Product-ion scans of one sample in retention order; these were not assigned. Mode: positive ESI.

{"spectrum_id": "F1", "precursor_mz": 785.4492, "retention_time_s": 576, "x": [165.0196, 184.0753, 185.0731, 233.1154, 319.2246, 339.1867, 379.2342, 603.5385, 785.4549], "h": [5, 100, 6, 4, 7, 4, 5, 5, 32]}

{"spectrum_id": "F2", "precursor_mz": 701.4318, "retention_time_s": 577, "x": [123.0492, 147.1165, 149.1391, 167.0455, 184.0769, 193.1231, 247.1282, 284.9944, 374.1429, 491.4559, 529.3908, 545.3491, 644.4776, 701.4302], "h": [6, 6, 4, 5, 5, 4, 4, 5, 4, 5, 4, 4, 4, 100]}

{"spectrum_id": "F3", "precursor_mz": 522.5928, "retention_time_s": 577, "x": [139.1466, 149.1042, 160.1644, 175.1496, 191.0255, 213.2482, 239.2342, 240.2434, 267.2737, 268.3005, 270.3197, 271.1242, 282.3163, 284.3000, 296.3375, 297.3328, 300.3287, 312.3734, 324.3798, 335.2157, 352.3634, 455.9089, 475.4111, 481.2819, 506.5625, 520.5428, 520.5853, 522.5930], "h": [3, 3, 3, 2, 3, 3, 7, 4, 4, 18, 4, 3, 5, 2, 12, 3, 5, 3, 3, 3, 5, 3, 2, 3, 9, 3, 5, 100]}

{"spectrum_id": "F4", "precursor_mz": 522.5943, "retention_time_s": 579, "x": [142.1254, 196.1993, 267.2691, 268.2787, 268.3003, 269.3093, 270.2434, 270.3248, 272.2993, 294.3054, 296.3303, 298.3351, 307.3102, 328.3651, 354.4099, 357.3763, 379.3930, 461.2845, 506.5664, 507.5859, 520.5862, 522.5932], "h": [4, 7, 6, 7, 13, 4, 4, 8, 8, 4, 25, 6, 4, 7, 10, 4, 5, 4, 15, 5, 11, 100]}

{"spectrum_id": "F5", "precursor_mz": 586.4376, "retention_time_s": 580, "x": [362.1875, 418.2479, 419.2530, 474.3107, 475.3165, 476.3168, 530.3745, 531.3746, 586.4301], "h": [17, 45, 16, 100, 31, 5, 32, 12, 9]}

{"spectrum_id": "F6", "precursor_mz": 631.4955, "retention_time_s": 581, "x": [362.1892, 418.2467, 419.2481, 474.3114, 475.3182, 530.3740, 531.3787, 532.3753, 586.4387, 587.4414], "h": [4, 20, 6, 100, 28, 59, 23, 5, 35, 14]}

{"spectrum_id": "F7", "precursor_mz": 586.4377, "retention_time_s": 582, "x": [228.0724, 279.2776, 281.0646, 282.2898, 296.3287, 337.0933, 342.2109, 348.2964, 362.1846, 363.1902, 387.3416, 413.9630, 418.2479, 419.2495, 427.2423, 474.3126, 475.3190, 475.9954, 530.3799, 531.3632, 583.4805, 584.3791, 584.4969], "h": [6, 4, 5, 4, 4, 5, 4, 4, 20, 9, 5, 5, 75, 26, 8, 100, 45, 6, 39, 10, 7, 5, 6]}

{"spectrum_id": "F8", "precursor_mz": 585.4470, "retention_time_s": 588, "x": [119.0837, 123.0441, 124.0869, 151.1497, 157.1011, 191.1086, 193.0853, 210.0771, 264.2729, 266.9966, 268.0844, 281.1388, 281.2520, 282.2673, 299.3080, 300.3032, 310.3048, 341.4030, 471.3038, 474.3065, 499.4448, 529.3875, 530.3925, 562.3554, 582.6628, 583.4967, 583.6663, 585.4451], "h": [4, 6, 4, 6, 3, 4, 4, 5, 4, 3, 4, 4, 3, 7, 6, 5, 4, 3, 3, 5, 4, 5, 3, 3, 9, 8, 5, 100]}

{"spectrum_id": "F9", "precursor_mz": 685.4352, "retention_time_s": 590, "x": [109.0284, 180.9464, 196.1342, 227.1400, 293.1439, 367.1501, 423.1754, 441.2098, 446.2661, 497.2812, 498.2803, 515.2678, 520.4410, 567.4433, 569.5472, 618.3916, 629.3951, 630.3747, 630.4887, 651.4951, 683.6089, 685.4399], "h": [4, 4, 4, 4, 4, 4, 4, 8, 4, 41, 15, 4, 4, 4, 4, 4, 5, 9, 4, 4, 5, 100]}

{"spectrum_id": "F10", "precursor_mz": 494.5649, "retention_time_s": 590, "x": [188.0750, 242.2881, 268.2964, 270.3150, 271.8005, 296.3312, 300.3272, 301.3365, 303.0790, 318.7851, 326.8119, 338.3760, 340.3965, 343.8169, 354.8246, 355.3747, 356.3820, 358.9777, 363.7734, 366.3725, 381.7989, 408.4154, 415.7980, 469.9989, 478.5202, 492.2961, 492.5101, 494.5640], "h": [3, 8, 5, 3, 3, 9, 3, 3, 3, 5, 3, 13, 6, 3, 3, 4, 4, 3, 3, 3, 4, 3, 3, 3, 3, 3, 6, 100]}

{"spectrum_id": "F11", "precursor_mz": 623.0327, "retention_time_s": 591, "x": [245.9329, 282.2757, 282.3111, 283.2849, 289.9431, 296.3279, 300.2906, 300.3237, 301.2907, 331.9514, 333.9561, 351.9614, 368.3882, 393.9767, 413.9753, 415.9707, 455.9829, 475.9915, 477.9832, 478.9938, 540.0026, 541.0073, 558.0119, 559.0103, 604.6281, 620.6351, 620.7072, 623.0311], "h": [7, 9, 12, 10, 11, 6, 23, 13, 6, 16, 7, 9, 10, 23, 17, 21, 29, 25, 45, 8, 88, 11, 29, 7, 7, 10, 69, 100]}

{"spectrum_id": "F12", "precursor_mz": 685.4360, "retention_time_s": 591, "x": [102.0585, 123.0447, 209.1519, 288.1201, 315.1514, 367.3332, 419.2354, 573.3170, 574.3220, 629.3809, 630.3765, 631.3706, 638.3669, 682.6035, 683.5295, 683.6298, 685.4378], "h": [3, 4, 4, 3, 4, 4, 3, 6, 3, 18, 7, 4, 3, 3, 3, 3, 100]}

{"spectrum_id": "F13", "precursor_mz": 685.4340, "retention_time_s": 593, "x": [175.0055, 179.0759, 211.1228, 232.1228, 307.2558, 362.2565, 398.4289, 418.3096, 423.2092, 456.2044, 479.2390, 629.2947, 629.3685, 630.3693, 631.3856, 682.3467, 685.4349], "h": [2, 3, 3, 3, 3, 2, 2, 3, 6, 3, 2, 2, 13, 4, 2, 2, 100]}

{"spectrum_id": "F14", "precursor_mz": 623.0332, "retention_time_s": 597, "x": [204.9803, 246.9236, 265.9448, 282.2811, 289.9369, 300.2892, 300.3250, 301.3313, 331.9554, 351.9594, 353.9452, 373.9604, 393.9706, 395.9656, 413.9773, 414.9615, 415.9699, 416.9567, 455.9851, 475.9903, 477.9865, 540.0023, 541.0154, 558.0154, 604.6371, 620.6347, 620.7076, 623.0287], "h": [10, 7, 12, 9, 17, 20, 16, 10, 11, 9, 7, 8, 25, 8, 11, 9, 15, 7, 22, 20, 33, 96, 11, 26, 7, 9, 100, 90]}

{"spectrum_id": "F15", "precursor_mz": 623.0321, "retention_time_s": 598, "x": [191.9585, 247.9313, 282.2822, 284.2983, 287.9476, 290.0030, 300.2884, 300.3247, 301.2909, 331.9532, 333.9525, 368.3915, 391.9626, 393.9703, 413.9745, 415.9706, 416.9561, 455.9902, 475.9870, 477.9909, 511.2602, 540.0073, 541.0080, 558.0185, 559.0154, 620.7062, 621.4334, 623.0326], "h": [8, 7, 18, 6, 9, 8, 24, 13, 6, 19, 7, 11, 7, 10, 14, 12, 8, 23, 30, 39, 8, 97, 13, 26, 6, 100, 7, 94]}

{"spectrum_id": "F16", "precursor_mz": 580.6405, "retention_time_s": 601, "x": [125.1380, 181.1243, 184.8960, 185.0852, 237.1072, 256.3018, 268.3018, 282.2808, 282.3196, 283.3180, 296.3316, 300.3229, 301.3401, 324.3548, 325.3192, 325.3615, 340.3884, 352.3862, 353.3873, 356.3910, 461.3897, 539.4029, 562.6233, 577.6215, 578.6360, 580.6336], "h": [5, 4, 4, 7, 5, 9, 8, 9, 6, 5, 24, 8, 5, 14, 4, 13, 7, 5, 6, 4, 6, 7, 7, 5, 100, 95]}

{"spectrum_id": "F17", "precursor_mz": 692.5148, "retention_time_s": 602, "x": [129.0839, 176.0981, 195.0956, 251.1199, 326.3661, 341.2911, 370.3709, 434.2916, 479.2694, 481.2606, 482.2555, 495.2731, 533.4538, 535.3300, 536.3385, 537.3104, 538.3205, 575.5071, 591.3937, 592.4037, 593.3806, 594.3768, 594.4218, 647.4587, 648.4538, 648.7384, 649.4377, 690.7750], "h": [5, 5, 4, 4, 5, 4, 6, 6, 5, 5, 5, 6, 5, 100, 36, 16, 6, 6, 69, 25, 20, 4, 5, 31, 16, 5, 5, 5]}

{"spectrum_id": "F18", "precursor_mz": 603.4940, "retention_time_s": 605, "x": [107.9744, 121.1018, 122.0362, 184.8837, 199.1486, 207.0961, 215.0657, 232.2117, 265.2489, 267.2646, 284.2913, 284.3276, 285.3014, 298.3381, 307.1142, 323.3245, 340.3695, 349.1620, 350.4002, 361.2756, 368.4302, 427.0015, 498.9585, 505.4143, 523.9668, 601.4767, 601.5684, 603.4949], "h": [5, 4, 3, 5, 5, 4, 3, 4, 4, 5, 4, 5, 5, 5, 4, 10, 4, 3, 4, 5, 4, 4, 6, 3, 4, 47, 5, 100]}

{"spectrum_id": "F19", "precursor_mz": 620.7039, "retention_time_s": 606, "x": [270.9913, 282.2792, 282.2986, 284.3269, 290.0020, 298.3084, 300.2874, 300.3253, 311.9482, 331.9450, 349.9702, 366.3810, 368.3832, 393.9753, 413.9735, 415.9773, 455.9813, 475.9963, 477.0102, 477.9850, 478.9721, 494.0150, 540.0063, 541.0085, 558.0126, 604.6349, 618.6884, 620.7039], "h": [5, 5, 4, 5, 4, 4, 5, 26, 5, 5, 6, 4, 6, 10, 12, 7, 11, 16, 4, 22, 4, 5, 51, 12, 23, 4, 5, 100]}

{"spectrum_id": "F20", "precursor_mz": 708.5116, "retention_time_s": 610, "x": [439.2026, 440.2058, 495.2651, 496.2680, 497.2729, 551.3275, 552.3312, 553.3331, 607.3901, 608.3947, 609.3973, 663.4530, 664.4573, 665.4629], "h": [15, 4, 86, 25, 4, 100, 34, 8, 87, 37, 9, 55, 26, 7]}

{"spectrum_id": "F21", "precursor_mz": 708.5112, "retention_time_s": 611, "x": [439.2007, 495.2642, 496.2681, 497.2706, 551.3270, 552.3307, 553.3325, 607.3893, 608.3927, 609.3972, 663.4518, 664.4553, 665.4589], "h": [18, 76, 27, 5, 100, 34, 8, 84, 32, 9, 49, 20, 6]}

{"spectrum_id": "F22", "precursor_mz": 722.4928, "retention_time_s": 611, "x": [439.2039, 495.2648, 496.2672, 551.3282, 552.3279, 607.3902, 608.3930, 663.4525, 664.4567, 685.4346, 686.4404], "h": [7, 43, 15, 44, 13, 30, 12, 13, 6, 100, 6]}

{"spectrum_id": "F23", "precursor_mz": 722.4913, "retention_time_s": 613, "x": [439.2027, 495.2649, 496.2685, 551.3272, 552.3331, 607.3910, 608.3932, 663.4558, 664.4608, 685.4357, 686.4412], "h": [7, 32, 11, 31, 12, 21, 10, 11, 5, 100, 5]}

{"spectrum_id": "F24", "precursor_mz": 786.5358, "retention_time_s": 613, "x": [123.0954, 124.0915, 125.0876, 495.2648, 496.2717, 551.3288, 552.3320, 607.3916, 608.3911, 663.4579], "h": [8, 100, 11, 20, 6, 23, 11, 16, 6, 8]}

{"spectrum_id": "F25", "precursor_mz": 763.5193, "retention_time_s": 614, "x": [97.0811, 98.0785, 101.0766, 102.0799, 102.1338], "h": [4, 8, 100, 11, 52]}

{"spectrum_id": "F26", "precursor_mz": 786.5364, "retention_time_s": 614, "x": [123.0952, 124.0912, 125.0853, 184.0756, 495.2684, 496.2744, 551.3286, 552.3303, 607.3902, 663.4480], "h": [8, 100, 16, 6, 14, 5, 16, 6, 12, 8]}

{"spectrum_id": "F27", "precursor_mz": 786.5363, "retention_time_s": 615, "x": [124.0908, 125.0884, 184.0782, 495.2630, 496.2684, 551.3365, 552.3336, 607.3909, 663.4559], "h": [100, 14, 6, 13, 5, 12, 5, 11, 5]}

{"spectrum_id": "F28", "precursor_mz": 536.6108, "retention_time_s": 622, "x": [281.2952, 282.2787, 283.2820, 284.3305, 299.3043, 300.3244, 534.5942, 536.6109], "h": [2, 18, 3, 4, 3, 2, 1, 100]}

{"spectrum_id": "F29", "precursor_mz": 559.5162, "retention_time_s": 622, "x": [559.5162], "h": [100]}

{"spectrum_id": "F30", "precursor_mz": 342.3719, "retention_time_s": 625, "x": [240.2689, 254.2841, 255.2892, 272.2967, 273.2906, 282.3168, 340.3925], "h": [4, 49, 10, 21, 5, 6, 100]}

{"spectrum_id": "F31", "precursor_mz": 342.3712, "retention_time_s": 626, "x": [168.1469, 170.1918, 198.2241, 213.2368, 216.2400, 240.2701, 254.2846, 255.2870, 256.3021, 272.2955, 273.2993, 282.3148, 286.3091, 310.3390, 311.3390, 340.3925, 342.3686], "h": [5, 7, 8, 4, 4, 5, 88, 24, 5, 61, 5, 15, 5, 4, 5, 100, 16]}

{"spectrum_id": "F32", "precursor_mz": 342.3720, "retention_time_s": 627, "x": [184.2088, 254.2854, 255.2850, 272.2923, 273.2999, 282.3141, 298.3407, 310.3465, 311.3478, 340.3927], "h": [6, 64, 16, 41, 15, 15, 5, 21, 5, 100]}

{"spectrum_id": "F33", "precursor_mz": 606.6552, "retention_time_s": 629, "x": [206.1310, 209.1142, 229.2007, 267.2645, 268.2841, 282.3130, 284.2888, 284.3320, 296.3350, 297.3380, 300.2976, 310.3030, 311.3598, 312.3580, 323.3300, 326.3780, 340.3955, 352.3126, 352.3951, 357.3822, 588.6494, 590.6611, 591.2820, 592.6170, 604.4182, 604.6185, 604.6782, 606.6528], "h": [3, 2, 4, 8, 3, 6, 6, 5, 9, 5, 3, 2, 3, 3, 10, 3, 7, 2, 9, 3, 3, 6, 2, 3, 3, 7, 7, 100]}

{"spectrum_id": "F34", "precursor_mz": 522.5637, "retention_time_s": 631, "x": [109.0995, 151.1055, 177.1700, 188.2035, 221.1283, 265.2574, 267.2663, 268.2643, 268.3015, 270.2783, 270.3105, 272.2877, 282.3187, 283.3184, 284.3304, 296.3333, 323.3244, 326.3760, 328.3566, 338.3805, 341.2775, 352.3282, 352.3576, 354.3842, 370.3766, 506.5078, 506.5663, 520.5692], "h": [13, 15, 14, 12, 12, 12, 35, 16, 45, 20, 26, 34, 18, 22, 20, 100, 17, 13, 15, 27, 12, 14, 74, 12, 54, 12, 24, 61]}

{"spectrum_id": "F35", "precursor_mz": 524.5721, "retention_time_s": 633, "x": [95.0877, 122.1075, 129.1186, 212.2417, 213.1293, 239.2364, 240.2426, 268.2932, 270.2772, 272.2957, 294.3112, 296.3390, 297.3416, 300.3234, 310.3399, 312.3687, 336.3618, 352.3594, 354.3753, 355.3749, 370.3713, 372.3818, 395.1686, 507.5299, 507.5703, 522.5643, 522.5952, 524.5752], "h": [9, 6, 6, 6, 5, 6, 10, 22, 14, 6, 6, 17, 6, 8, 6, 7, 11, 25, 9, 14, 18, 6, 5, 6, 6, 85, 100, 74]}

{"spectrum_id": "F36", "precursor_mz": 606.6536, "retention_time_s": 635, "x": [110.1095, 195.1225, 205.1218, 267.2628, 296.3301, 298.3243, 308.3285, 310.3008, 323.3402, 340.3918, 352.3955, 353.3963, 354.4029, 377.2351, 590.6570, 604.6318, 606.6539], "h": [4, 5, 4, 7, 17, 5, 5, 4, 12, 9, 6, 12, 7, 5, 4, 8, 100]}

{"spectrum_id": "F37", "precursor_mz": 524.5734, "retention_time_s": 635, "x": [97.0736, 109.1047, 197.1944, 239.2401, 268.2838, 268.3057, 270.2773, 270.3126, 296.3310, 300.3264, 301.3284, 323.3324, 324.3279, 336.3651, 352.3567, 352.3902, 353.3505, 354.3800, 355.3675, 370.3656, 371.3652, 381.1480, 421.2359, 508.5702, 521.5732, 522.5590, 522.5909, 522.6557], "h": [5, 7, 5, 7, 8, 15, 18, 13, 21, 25, 8, 12, 7, 13, 22, 5, 4, 14, 5, 17, 7, 6, 6, 5, 5, 99, 100, 5]}

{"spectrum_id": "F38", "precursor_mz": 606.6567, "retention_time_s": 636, "x": [95.0947, 143.1722, 267.2656, 270.3165, 282.3058, 284.3269, 293.1349, 296.3311, 300.3387, 319.0452, 323.3199, 323.3471, 324.3321, 338.3810, 340.3891, 351.3974, 352.3920, 462.4063, 590.6479, 604.6414, 606.6517], "h": [7, 4, 8, 3, 5, 4, 4, 13, 4, 3, 4, 4, 6, 4, 5, 4, 14, 3, 7, 12, 100]}

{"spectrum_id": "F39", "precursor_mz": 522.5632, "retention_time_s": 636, "x": [164.1107, 168.1666, 198.1920, 267.2676, 268.3005, 270.2813, 270.3201, 271.3157, 272.2941, 282.3104, 296.3385, 300.3212, 301.3470, 308.3362, 311.3404, 313.3468, 323.3329, 326.3450, 336.3589, 338.3633, 352.3516, 353.3596, 354.3695, 354.4069, 370.3757, 506.5428, 520.5656, 522.5604], "h": [4, 4, 4, 7, 34, 9, 7, 5, 5, 4, 17, 10, 5, 4, 4, 4, 7, 5, 4, 4, 30, 5, 6, 5, 11, 5, 10, 100]}

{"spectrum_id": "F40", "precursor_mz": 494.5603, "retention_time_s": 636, "x": [96.9778, 140.1054, 171.0806, 238.2557, 240.2697, 241.2647, 282.3183, 296.3179, 300.3235, 338.3780, 441.2208, 452.4953], "h": [18, 14, 15, 17, 61, 17, 42, 17, 100, 17, 17, 14]}

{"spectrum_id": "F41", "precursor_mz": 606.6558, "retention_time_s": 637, "x": [163.1101, 180.1424, 259.9624, 266.2816, 267.2683, 268.3059, 270.3053, 275.1188, 284.3304, 296.3313, 297.3478, 298.3174, 300.3275, 312.3343, 312.3631, 323.3285, 337.3249, 340.3964, 352.3893, 353.4061, 355.3802, 356.3849, 421.3103, 574.5934, 590.6642, 604.4705, 604.6610, 606.6571], "h": [2, 2, 3, 2, 8, 2, 2, 2, 3, 11, 2, 4, 2, 2, 2, 4, 3, 2, 13, 3, 2, 4, 2, 2, 4, 2, 4, 100]}

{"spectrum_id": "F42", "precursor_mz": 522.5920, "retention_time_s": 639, "x": [95.0569, 109.1034, 149.0620, 233.0407, 239.2478, 267.2666, 268.3000, 269.2435, 270.2774, 270.3179, 282.3196, 284.3284, 296.3281, 297.3318, 300.3249, 323.3529, 324.3496, 326.3490, 336.3594, 352.3538, 354.3683, 355.4130, 370.3647, 371.3702, 506.5247, 506.5627, 520.5814, 522.5909], "h": [3, 4, 4, 4, 4, 8, 14, 4, 9, 6, 7, 6, 12, 4, 8, 5, 3, 4, 7, 13, 6, 4, 4, 4, 4, 5, 12, 100]}

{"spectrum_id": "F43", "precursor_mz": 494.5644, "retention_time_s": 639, "x": [97.1036, 111.1229, 157.0178, 184.2038, 241.0340, 244.2772, 268.2988, 270.3146, 282.3366, 296.3289, 298.3109, 300.3256, 301.3249, 338.3753, 343.8293, 356.3938, 382.9497, 494.5623], "h": [4, 5, 5, 7, 4, 5, 18, 5, 11, 7, 7, 40, 5, 7, 6, 8, 4, 100]}

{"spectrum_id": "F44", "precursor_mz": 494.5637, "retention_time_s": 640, "x": [144.9992, 176.0065, 212.2315, 240.2671, 242.2834, 261.1880, 268.3017, 270.3189, 282.3210, 296.3353, 300.3222, 301.3295, 318.7967, 324.3542, 338.3807, 368.4298, 449.9541, 492.5099, 492.5530, 494.5612], "h": [4, 4, 7, 4, 5, 3, 8, 8, 4, 6, 39, 9, 3, 3, 12, 3, 4, 3, 8, 100]}

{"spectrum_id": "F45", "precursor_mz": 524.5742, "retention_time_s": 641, "x": [95.0860, 135.0787, 201.1949, 254.2804, 268.3017, 269.0684, 272.2919, 274.0321, 282.3100, 287.3097, 296.3289, 297.3322, 298.3026, 300.2987, 300.3260, 323.3235, 328.3520, 336.3636, 352.3550, 354.3748, 356.3736, 356.4027, 370.3702, 506.5602, 507.5561, 522.5178, 522.5948, 524.5734], "h": [5, 5, 5, 5, 22, 6, 8, 5, 11, 5, 33, 11, 6, 5, 10, 13, 5, 7, 7, 25, 6, 6, 23, 12, 6, 5, 100, 73]}

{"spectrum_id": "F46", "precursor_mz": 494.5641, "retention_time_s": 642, "x": [136.1245, 185.2086, 186.2234, 233.1242, 252.2648, 268.3025, 270.3208, 282.3230, 300.3283, 301.3288, 309.9819, 318.7842, 324.3498, 336.3560, 336.8050, 338.3754, 356.3931, 366.4170, 426.7935, 478.5285, 492.5612, 494.5617], "h": [3, 3, 3, 3, 3, 4, 4, 4, 23, 6, 3, 3, 4, 3, 3, 3, 4, 6, 3, 3, 4, 100]}

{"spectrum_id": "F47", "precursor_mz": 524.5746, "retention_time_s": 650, "x": [156.0265, 210.0829, 212.2385, 239.2318, 241.2743, 242.2786, 258.2833, 268.2954, 269.3047, 272.2950, 282.3184, 284.3392, 285.3410, 286.3099, 293.1744, 296.3287, 297.3324, 300.3266, 310.3503, 336.3825, 352.3932, 354.3751, 372.3743, 382.4054, 522.5459, 522.5942, 524.5707], "h": [7, 8, 8, 4, 4, 4, 4, 22, 5, 7, 9, 7, 5, 5, 4, 20, 8, 8, 4, 4, 5, 12, 4, 5, 37, 100, 68]}

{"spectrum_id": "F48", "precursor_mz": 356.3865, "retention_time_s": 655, "x": [282.3139, 300.3262, 301.3282, 354.4078], "h": [7, 72, 16, 100]}

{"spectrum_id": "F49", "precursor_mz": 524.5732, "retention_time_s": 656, "x": [98.0999, 99.0864, 153.1312, 212.2376, 216.2223, 267.2705, 268.2698, 268.3012, 270.3169, 272.2939, 282.3083, 296.3261, 297.3326, 300.3208, 302.3208, 323.3325, 328.3589, 336.3596, 338.3768, 352.3849, 354.3709, 355.3695, 370.3630, 423.4848, 506.5569, 522.5127, 522.5962, 524.5741], "h": [6, 4, 6, 8, 5, 8, 6, 29, 5, 6, 7, 22, 6, 10, 5, 8, 10, 8, 6, 5, 14, 5, 7, 4, 8, 6, 100, 62]}

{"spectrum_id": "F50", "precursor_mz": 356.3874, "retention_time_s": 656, "x": [282.3163, 300.3251, 301.3290, 354.4081], "h": [9, 100, 15, 96]}

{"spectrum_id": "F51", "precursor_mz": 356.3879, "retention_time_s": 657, "x": [282.3148, 300.3251, 301.3292, 354.4091], "h": [8, 77, 17, 100]}

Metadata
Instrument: impact
This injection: run type: blank
Title: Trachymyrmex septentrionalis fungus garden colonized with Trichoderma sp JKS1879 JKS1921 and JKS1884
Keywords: Fungus garden, Trichoderma
Repository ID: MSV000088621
